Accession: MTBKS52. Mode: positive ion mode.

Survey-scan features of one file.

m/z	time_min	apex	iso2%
648.593	17.50	8.6e1	-
552.512	17.51	8.3e1	-
650.600	17.51	8.1e1	-
594.555	17.52	1.1e2	-
632.558	17.55	8.4e1	-
566.524	17.56	1.0e2	-
592.536	17.56	9.9e1	-
610.570	17.56	8.6e1	-
468.075	17.60	3.5e2	-
469.073	17.60	2.6e2	-
467.073	17.61	6.6e2	-
144.983	17.61	2.6e2	-
146.982	17.61	1.3e2	-
362.911	17.67	1.6e2	-
770.790	17.67	1.8e2	-
226.946	17.68	3.5e2	-
974.730	17.68	1.0e2	-
702.813	17.69	1.7e2	-
634.831	17.69	1.6e2	-
906.757	17.69	1.2e2	-
1042.714	17.69	8.9e1	-
430.891	17.70	2.7e2	-
566.851	17.70	1.8e2	-
498.870	17.70	1.5e2	-
838.767	17.71	1.4e2	-
594.543	17.71	7.9e1	-
650.602	17.73	7.9e1	-
265.955	17.75	1.1e2	-
622.580	17.77	8.3e1	-
634.579	17.78	8.3e1	-
144.982	17.80	2.9e2	-
449.763	17.82	2.9e2	-
149.954	17.82	2.6e2	-
102.037	17.82	8.1e1	-
182.966	17.83	2.5e2	-
223.984	17.83	1.3e2	-
115.969	17.83	1.2e2	-
243.880	17.83	2.2e2	-
284.902	17.83	1.0e2	-
182.969	17.86	1.8e2	-
254.905	17.87	8.5e1	-
258.879	17.88	1.6e2	-
282.902	17.88	1.1e2	-
241.876	17.89	5.0e2	-
213.887	17.89	1.1e2	-
182.982	17.93	1.9e2	-
154.987	17.93	1.7e2	-
128.955	17.94	1.8e2	-
158.961	17.94	4.5e2	-
130.969	17.95	3.0e2	-
110.022	17.95	2.0e2	-
111.982	17.95	1.1e2	-
154.991	17.98	1.7e2	-
111.977	18.00	1.0e2	-
234.944	18.00	8.9e1	-
113.965	18.10	5.9e2	-
246.857	18.13	1.4e2	-
141.958	18.16	6.3e2	-
258.877	18.25	1.0e2	-
